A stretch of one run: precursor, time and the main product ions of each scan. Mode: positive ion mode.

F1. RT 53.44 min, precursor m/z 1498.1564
734.6766 24
735.6415 69
736.6451 87
737.6497 61
738.7054 19
749.6211 12
750.6729 13
760.6736 20
761.6433 64
762.6553 100
763.6355 72
764.6312 26
776.6750 14
1439.2844 13

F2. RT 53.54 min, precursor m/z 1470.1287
734.6595 59
735.6481 100
736.6444 58
748.6897 9
749.6813 16
750.6594 7
918.8567 8
1411.2821 6

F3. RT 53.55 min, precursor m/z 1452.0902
692.7211 11
716.9480 5
718.6523 100
720.7995 4
732.7126 6
734.6796 57
735.6832 7
736.7731 6
748.7070 10
760.7236 9
819.9078 4
901.7396 4
917.8474 5

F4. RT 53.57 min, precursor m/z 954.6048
243.2303 26
370.1861 46
371.1759 33
612.7546 29
614.8616 13
642.6019 18
677.3845 18
698.5861 23
744.3879 20
755.7358 14
775.6606 14
794.6534 15
894.7068 24
936.8071 100

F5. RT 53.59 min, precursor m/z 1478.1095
718.7253 18
734.6412 41
743.6600 4
744.7168 100
748.6974 9
758.6704 9
760.7072 13
917.7090 10
1419.1787 5

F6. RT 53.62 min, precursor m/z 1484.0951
479.7323 6
724.1750 10
734.7141 92
735.6578 38
736.7495 9
737.7749 16
748.7516 52
749.7891 100
750.6729 93
763.8761 7
764.6223 13
874.7371 8
917.7543 5
1425.2587 9

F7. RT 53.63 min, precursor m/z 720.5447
184.0134 38
551.5605 57
577.6133 10
578.6165 14
579.5642 100
580.1915 5

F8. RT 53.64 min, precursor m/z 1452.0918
693.7777 9
694.7233 9
718.7024 12
719.7360 24
720.5771 100
732.7682 6
734.5955 94
735.5859 15
736.6403 14
748.6707 16
917.6523 7
1395.1511 4

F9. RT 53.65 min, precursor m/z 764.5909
184.0724 100
185.0761 38
186.0768 39
187.0801 10

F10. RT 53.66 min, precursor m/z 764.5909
183.9810 100
184.9744 42
185.9672 38
186.9482 11
623.5192 9
705.5300 10
721.6046 4
746.7065 5

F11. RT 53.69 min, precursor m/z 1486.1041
734.7668 41
735.8251 43
736.7249 17
744.8737 17
750.8698 44
751.5837 100
753.0196 17
754.7180 13
756.4910 15
764.7637 32
782.7185 27
809.7053 9
918.1812 11
1426.4696 16

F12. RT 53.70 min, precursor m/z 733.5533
102.0268 4
184.0722 100
185.0756 14
377.0927 5
405.2780 5
462.4905 4

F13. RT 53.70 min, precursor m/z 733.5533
184.0015 100
184.9958 20
293.2952 5

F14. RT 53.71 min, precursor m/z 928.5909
478.3765 19
555.1702 21
612.5311 24
662.5731 20
743.7217 25
745.9507 18
782.7258 80
787.8771 26
788.5770 14
818.5302 14
868.7794 29
885.0070 18
892.7600 22
910.8257 100

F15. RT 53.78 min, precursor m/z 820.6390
183.9983 100
478.4316 4
564.2456 5
635.6720 5
651.5776 44
677.5480 5
678.6215 12
679.6519 100
761.6759 9
762.6671 41
802.6647 6

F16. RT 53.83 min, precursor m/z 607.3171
223.0509 8
224.0543 7
241.0612 4
279.1133 35
280.1166 43
281.1192 23
297.1238 6
298.1275 7
336.1796 4
344.0869 5
494.1923 4
495.1953 7
551.2559 5
607.3193 100

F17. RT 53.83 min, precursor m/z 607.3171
241.1124 32
272.1821 26
279.0861 91
280.0855 91
281.0853 26
297.0888 31
298.0994 31
335.1827 41
336.1993 77
337.1729 52
494.2206 69
495.2929 42
550.3192 81
551.2975 100

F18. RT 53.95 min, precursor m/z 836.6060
184.0152 100
184.9432 13
651.5710 15

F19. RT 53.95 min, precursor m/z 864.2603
104.1067 16
146.9808 6
184.0723 100
185.0760 15
355.0686 7
599.4916 4

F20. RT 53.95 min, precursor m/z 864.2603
184.0570 7
266.9651 5
281.0197 17
341.0367 10
355.0900 100
371.1003 18
429.1085 26
445.1065 23
503.1177 30
519.1495 6
577.0834 14
782.7462 21
815.1826 75
829.2661 29

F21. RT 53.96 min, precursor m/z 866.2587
281.0466 14
355.0562 60
356.0773 30
357.0743 45
371.0470 13
373.0699 11
431.1193 14
445.1297 11
447.2244 12
504.1106 12
505.0783 17
579.1345 12
817.1312 100
831.3464 39

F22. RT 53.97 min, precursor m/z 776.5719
184.0374 38
361.3068 6
364.2640 18
387.3196 39
388.2842 10
389.4542 5
390.3055 100
391.3487 5
413.3157 10
416.2895 32
635.6005 16
758.6160 40

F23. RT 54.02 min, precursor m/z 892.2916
266.9493 7
281.0813 19
341.0093 9
355.0385 100
371.1510 20
429.0682 23
445.1321 28
503.1350 15
519.0814 6
577.0754 8
707.6270 4
815.2655 31
829.2181 16

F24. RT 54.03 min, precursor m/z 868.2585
355.1643 18
356.1478 23
357.0532 40
358.1627 15
371.3155 9
373.1719 10
431.1046 16
447.1779 12
448.4489 8
581.0674 9
683.7006 10
818.0670 9
819.1853 100
833.3337 36

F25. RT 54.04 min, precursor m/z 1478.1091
718.6693 6
719.7815 14
720.7020 86
734.6267 65
735.6664 13
744.7467 17
745.7271 28
746.7431 73
748.7495 15
760.7706 100
761.7465 18
903.8738 8
943.5446 8
1421.3368 20

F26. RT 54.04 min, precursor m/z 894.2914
281.0590 20
355.0592 100
356.1128 41
357.1136 76
371.0626 14
372.1013 14
429.1907 15
430.0633 19
431.1217 22
447.1409 19
503.2444 18
505.1455 31
817.2887 80
831.2931 52

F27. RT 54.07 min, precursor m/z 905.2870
353.0815 31
478.5362 31
621.8934 29
638.3756 59
813.1389 30
819.5640 29
833.8787 45
841.7808 35
845.4307 46
848.5582 39
860.6752 55
861.6260 33
868.7985 72
887.8088 100

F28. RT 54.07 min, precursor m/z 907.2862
341.0860 61
355.1491 71
356.1904 37
429.1880 100
430.1731 79
478.4243 28
505.5781 30
714.8573 34
834.8700 36
846.5210 35
848.6776 44
873.6816 36
888.6735 37
889.7129 75

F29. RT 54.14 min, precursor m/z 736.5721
184.0723 100
185.0760 25
186.0766 11

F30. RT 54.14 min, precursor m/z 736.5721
184.0184 100
184.9893 30
185.9716 12

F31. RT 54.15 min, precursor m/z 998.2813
267.0161 11
281.0278 26
325.1588 5
341.0820 10
355.0552 29
371.1557 22
429.0688 56
445.1255 18
503.0949 45
725.3011 4
947.3168 4
961.9794 7
963.1722 100

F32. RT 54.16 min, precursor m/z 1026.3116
251.0167 6
266.9849 17
280.9751 41
324.9504 4
327.0002 4
341.0274 31
355.0111 76
371.0673 41
429.0924 100
445.1549 36
503.0872 77
504.1685 4
519.3426 5
963.2981 49

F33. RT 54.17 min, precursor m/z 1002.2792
281.0182 8
282.0554 7
357.0751 6
373.0927 10
429.1761 7
430.1025 11
431.1318 29
432.0983 12
504.1432 7
505.2351 17
506.1324 6
507.1816 7
966.2913 15
967.2603 100

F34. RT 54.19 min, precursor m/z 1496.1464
734.5975 56
735.6400 89
736.6410 47
748.6702 9
749.6436 15
750.6904 9
760.6464 54
761.6713 100
762.6558 54
774.6238 8
775.6902 11
776.6588 8
944.7806 5
1437.2698 8

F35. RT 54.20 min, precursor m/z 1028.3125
281.0361 62
355.1837 74
356.1526 43
357.1068 28
371.9552 27
429.1260 63
430.0748 42
431.1495 100
445.3365 60
447.3387 33
503.1564 61
504.2326 41
505.1838 61
965.1338 90

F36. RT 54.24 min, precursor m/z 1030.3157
281.0834 40
283.0510 37
343.0842 32
357.1068 50
371.2475 35
373.1849 37
429.1044 39
431.1454 100
432.1744 56
504.2236 44
505.2603 57
506.2703 32
507.1808 60
967.3596 93

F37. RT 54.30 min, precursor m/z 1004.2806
281.1610 8
309.2545 13
355.0968 6
357.0734 14
358.2276 10
372.0453 7
431.2411 8
433.1893 8
506.2603 16
507.2081 11
969.1879 100
986.2532 6

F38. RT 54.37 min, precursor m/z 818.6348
184.0550 11
633.6917 12
677.6317 39
759.8236 4
760.6884 100
800.7656 5

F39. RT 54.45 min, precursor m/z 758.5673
184.0127 100
574.5720 8
575.5690 5
697.6074 7
698.5474 72
699.5358 33
740.7590 4

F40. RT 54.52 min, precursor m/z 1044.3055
369.4138 36
418.4030 25
432.1547 21
461.0462 19
692.7631 16
788.1240 25
800.6700 21
872.8175 18
967.0989 23
972.1154 20
986.6455 23
1026.4291 100
1027.0477 73
1028.2766 27

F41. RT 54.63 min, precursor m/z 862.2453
184.0536 100
267.0042 9
281.0970 6
341.0668 15
355.1565 20
371.1293 30
429.2197 21
445.2250 38
677.6744 17
775.6320 11
801.6824 9
802.6450 10
805.6460 6
843.8766 6

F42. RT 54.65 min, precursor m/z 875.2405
184.0280 40
292.0732 93
590.2198 16
618.4802 28
689.7966 35
691.4998 18
786.6389 23
806.9000 16
814.5961 68
815.6617 100
816.6194 39
838.5645 17
856.8174 91
857.6294 89

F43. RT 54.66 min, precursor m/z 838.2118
184.0662 100
185.0570 19
343.1593 5
357.0912 8
372.1365 8
373.1371 14
374.1497 5
431.1365 8
447.1360 14
448.2322 6
449.1490 6
652.6388 33
653.6387 22
756.6754 6

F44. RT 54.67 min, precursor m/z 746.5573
184.0206 20
577.5718 8
603.6191 9
604.7369 17
605.6021 100
606.3533 5
703.5187 9

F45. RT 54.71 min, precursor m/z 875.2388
300.0804 65
478.4219 100
479.4223 28
504.3655 73
560.3488 48
561.4365 18
593.2934 14
795.8358 14
813.9529 23
816.6781 54
817.6949 43
818.5940 21
858.8170 22
859.7422 48

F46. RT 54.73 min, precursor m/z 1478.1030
718.7778 31
719.7256 66
734.7220 61
735.9266 47
744.8490 53
745.7374 100
748.7411 21
759.8030 17
760.6942 51
761.8823 28
917.8762 28
945.0317 20
1419.0701 15
1461.2506 18

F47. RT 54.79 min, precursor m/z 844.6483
184.0882 18
506.4944 6
562.3506 5
588.4881 5
659.6244 100
661.6079 5
703.6403 88
704.2568 4
784.6763 10
785.6447 17
786.7482 13
801.6437 7
826.7188 31
827.7417 5

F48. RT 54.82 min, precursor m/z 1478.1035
718.7266 76
720.5001 16
734.6799 51
735.8613 10
743.8552 13
744.6492 100
748.8014 19
758.6692 23
760.7319 55
761.6248 13
774.9239 9
917.7633 14
1419.2139 18
1460.1772 14

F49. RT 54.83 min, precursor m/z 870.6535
184.1077 15
586.3694 13
685.6765 100
687.6288 18
729.7506 94
772.6410 12
788.6167 10
810.7054 20
811.5861 58
812.6880 37
814.7247 16
832.7358 13
852.6246 50
853.4028 11

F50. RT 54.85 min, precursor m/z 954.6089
370.1911 21
372.1477 59
532.4304 19
612.9219 45
630.8283 39
714.5907 22
744.6376 20
826.5735 19
835.7507 18
891.6113 34
894.6857 53
909.5582 19
936.2506 19
936.8977 100

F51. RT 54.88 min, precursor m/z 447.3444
85.1144 17
99.1002 16
141.1119 68
148.9856 7
289.0836 100
307.1522 32
431.0866 8

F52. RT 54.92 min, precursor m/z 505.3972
266.2890 14
281.1369 18
283.1212 19
417.2271 12
445.3999 22
447.4344 38
455.4933 10
460.3866 37
463.5369 10
469.4655 20
486.6651 15
487.5343 100
488.4074 26
489.2122 11

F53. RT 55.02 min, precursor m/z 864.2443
183.9778 100
184.9646 17
261.9785 15
355.1398 24
371.1443 22
372.2355 14
373.1621 18
429.1293 22
445.2403 18
446.3140 14
447.0351 13
679.6708 23
782.6127 76
805.7180 22

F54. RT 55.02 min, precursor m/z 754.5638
146.9811 80
184.0723 19
266.2836 8
267.2866 8
364.2600 13
365.2634 18
366.2641 6
389.3034 50
390.3068 100
391.3100 78
549.4832 33
571.4672 90
695.4451 42
695.5490 14

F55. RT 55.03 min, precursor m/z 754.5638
364.2875 76
365.2847 100
366.2395 47
389.3157 25
390.3175 51
391.2986 41
571.4944 5
613.6127 32
694.6586 7
695.5436 36
735.7137 7
736.6387 39

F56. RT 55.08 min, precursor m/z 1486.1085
723.6191 27
734.7585 43
735.6573 83
736.6503 86
737.6735 34
738.8304 22
750.7894 69
751.6312 21
752.7854 100
765.7112 21
836.9294 23
934.8003 39
1030.7891 23
1426.7246 25

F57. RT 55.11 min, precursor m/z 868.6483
584.2884 9
683.6940 100
684.5538 8
768.5702 6
770.7422 8
783.8217 7
805.7712 7
808.5515 14
809.6635 25
810.7522 61
832.7719 5
850.0165 5
850.7883 39
851.7781 6

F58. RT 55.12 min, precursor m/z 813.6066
124.9993 4
184.0724 100
185.0760 22
186.0767 12

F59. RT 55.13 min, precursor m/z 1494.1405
734.6182 96
748.7405 13
760.6844 100
761.6898 4
774.6403 15
917.6677 7
943.7155 6
1435.2732 5

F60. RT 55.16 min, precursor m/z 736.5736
184.0724 100
185.0761 25
186.0768 11

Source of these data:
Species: Mus musculus
Mass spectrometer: LTQ Orbitrap Velos Pro
Sample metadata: time: 7 days; material: lung; method: lipidomics LC-MS/MS positive mode, LTQ Orbitrap Velos Pro; treatment: mock inoculation (PBS)
Title: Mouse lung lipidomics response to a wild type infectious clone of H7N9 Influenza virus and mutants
